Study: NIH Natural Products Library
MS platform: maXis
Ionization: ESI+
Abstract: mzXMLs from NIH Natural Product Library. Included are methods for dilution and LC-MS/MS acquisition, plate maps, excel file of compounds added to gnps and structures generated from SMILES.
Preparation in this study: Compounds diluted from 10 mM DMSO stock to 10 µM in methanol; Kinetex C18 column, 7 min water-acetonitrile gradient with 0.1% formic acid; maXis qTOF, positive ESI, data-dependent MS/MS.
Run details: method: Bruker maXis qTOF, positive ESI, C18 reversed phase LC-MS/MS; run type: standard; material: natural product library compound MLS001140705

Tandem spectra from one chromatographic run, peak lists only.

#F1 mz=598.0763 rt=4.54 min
mass             Rel. Int. (%)
---------------------------------
133.088          26
201.019          26
203.081          57
217.801          34
234.926          28
240.116          27
258.080          33
290.154          27
495.182          100
496.180          37

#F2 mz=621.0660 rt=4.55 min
mass             Rel. Int. (%)
---------------------------------
154.066          11
184.103          18
256.111          13
257.100          13
271.125          11
281.111          15
283.123          100
284.123          34
298.134          18
326.164          61

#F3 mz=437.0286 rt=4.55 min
mass             Rel. Int. (%)
---------------------------------
115.048          21
116.055          9
135.102          8
141.057          14
142.065          100
143.069          14
160.083          15
295.111          18
296.105          12
435.185          18

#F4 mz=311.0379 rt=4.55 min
mass             Rel. Int. (%)
---------------------------------
142.066          22
255.091          44
256.099          100
257.096          23
269.102          73
295.113          20
296.120          57
297.122          26
307.108          21
308.126          22

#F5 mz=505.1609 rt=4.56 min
mass             Rel. Int. (%)
---------------------------------
186.921          100
235.296          71
258.078          76
348.820          90
364.235          83
383.369          81
394.991          76
397.368          85
474.778          83
501.743          74

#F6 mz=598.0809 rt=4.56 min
mass             Rel. Int. (%)
---------------------------------
107.966          38
236.084          35
238.107          36
254.062          38
341.110          39
350.193          35
382.088          34
404.409          47
495.184          100
499.094          39

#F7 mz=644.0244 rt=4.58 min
mass             Rel. Int. (%)
---------------------------------
108.140          15
146.023          22
203.079          26
216.084          15
236.084          13
248.092          23
258.089          33
345.243          14
495.180          100
496.187          25

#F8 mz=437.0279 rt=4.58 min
mass             Rel. Int. (%)
---------------------------------
141.053          44
142.064          46
144.077          62
144.950          49
160.084          100
160.124          40
302.167          42
365.090          58
366.125          42
407.690          45

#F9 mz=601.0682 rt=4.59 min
mass             Rel. Int. (%)
---------------------------------
135.021          44
184.039          41
226.909          37
240.103          100
263.137          59
277.095          36
292.105          36
351.188          38
411.173          42
512.166          42

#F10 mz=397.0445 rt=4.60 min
mass             Rel. Int. (%)
---------------------------------
139.023          34
143.995          29
155.014          100
157.033          25
186.043          32
221.901          36
238.095          27
250.181          38
322.391          31
364.007          27

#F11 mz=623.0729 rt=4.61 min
mass             Rel. Int. (%)
---------------------------------
167.042          18
184.095          27
283.125          100
284.138          15
324.152          18
326.158          21
327.182          16
352.183          16
490.182          16
490.209          23

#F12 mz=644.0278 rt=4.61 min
mass             Rel. Int. (%)
---------------------------------
181.943          37
216.008          43
241.079          100
247.970          38
276.866          36
292.881          43
326.138          51
326.180          38
367.131          41
495.180          63

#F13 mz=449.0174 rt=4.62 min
mass             Rel. Int. (%)
---------------------------------
112.087          82
195.035          76
250.074          100
262.948          78
278.080          80
279.100          84
295.075          86
305.091          90
340.320          84
433.263          78

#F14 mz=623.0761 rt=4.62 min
mass             Rel. Int. (%)
---------------------------------
177.106          54
211.116          45
283.122          100
284.129          50
297.031          43
298.876          37
310.149          49
326.160          59
421.194          39
456.803          41

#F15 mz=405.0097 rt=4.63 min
mass             Rel. Int. (%)
---------------------------------
119.083          45
123.029          43
152.075          63
155.018          95
155.040          46
156.021          100
157.006          53
226.093          70
256.122          48
270.103          50

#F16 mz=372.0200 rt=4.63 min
mass             Rel. Int. (%)
---------------------------------
199.117          25
202.102          26
213.088          30
214.099          24
224.103          27
241.086          100
290.136          30
291.993          29
337.133          22
346.094          24

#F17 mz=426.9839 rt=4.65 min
mass             Rel. Int. (%)
---------------------------------
103.064          53
112.049          48
168.876          64
216.022          44
241.083          54
242.097          51
285.045          44
294.075          61
295.085          100
357.000          44

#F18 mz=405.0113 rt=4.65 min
mass             Rel. Int. (%)
---------------------------------
106.066          100
135.043          91
136.047          36
142.066          30
155.017          65
156.020          28
163.984          41
178.959          35
226.086          33
227.082          29

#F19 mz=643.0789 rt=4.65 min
mass             Rel. Int. (%)
---------------------------------
210.087          47
243.086          63
283.080          57
296.102          43
358.880          42
393.859          45
413.205          100
414.217          49
575.244          46
595.220          45

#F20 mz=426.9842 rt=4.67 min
mass             Rel. Int. (%)
---------------------------------
127.882          34
128.073          28
129.075          32
221.053          46
241.088          53
243.008          29
282.952          34
294.073          100
296.187          39
351.080          30

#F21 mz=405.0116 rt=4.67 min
mass             Rel. Int. (%)
---------------------------------
106.066          76
107.043          24
135.042          100
155.017          68
157.033          32
226.085          49
256.093          35
271.117          29
287.092          26
385.226          25

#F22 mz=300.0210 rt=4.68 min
mass             Rel. Int. (%)
---------------------------------
141.056          39
144.080          25
151.950          26
178.145          24
187.024          30
198.070          29
213.087          36
241.086          100
241.160          30
255.098          40

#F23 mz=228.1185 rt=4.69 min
mass             Rel. Int. (%)
---------------------------------
95.085           34
116.968          32
130.984          33
135.994          26
148.947          27
174.057          100
188.812          15
196.871          21
198.115          33

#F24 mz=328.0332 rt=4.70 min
mass             Rel. Int. (%)
---------------------------------
142.066          86
166.066          44
166.094          33
256.100          87
257.105          100
258.105          38
271.123          56
283.116          38
294.123          32
295.883          32

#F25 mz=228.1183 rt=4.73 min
mass             Rel. Int. (%)
---------------------------------
95.087           100
109.101          73
121.050          48
126.972          42
138.961          47
139.007          47
157.108          44
165.933          46
171.837          43
174.055          42

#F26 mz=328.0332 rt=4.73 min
mass             Rel. Int. (%)
---------------------------------
142.067          100
143.067          35
154.067          37
157.077          55
160.073          40
212.927          38
256.097          74
258.104          50
283.123          47
284.123          55

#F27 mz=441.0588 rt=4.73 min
mass             Rel. Int. (%)
---------------------------------
142.065          63
143.066          31
169.078          31
171.092          50
227.843          41
240.925          36
241.089          49
296.114          100
298.133          67
412.179          31

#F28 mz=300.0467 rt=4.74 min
mass             Rel. Int. (%)
---------------------------------
128.044          78
144.084          100
152.036          39
156.052          66
157.076          36
166.015          43
226.062          41
270.096          38
270.185          49
275.101          41

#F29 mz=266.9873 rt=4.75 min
mass             Rel. Int. (%)
---------------------------------
141.056          6
155.059          6
156.065          4
167.058          5
168.069          85
169.073          12
183.055          100
184.059          6
252.052          88
253.055          11

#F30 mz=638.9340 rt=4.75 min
mass             Rel. Int. (%)
---------------------------------
112.076          4
289.059          100
290.062          19
291.062          3
331.068          89
332.069          29
333.072          5
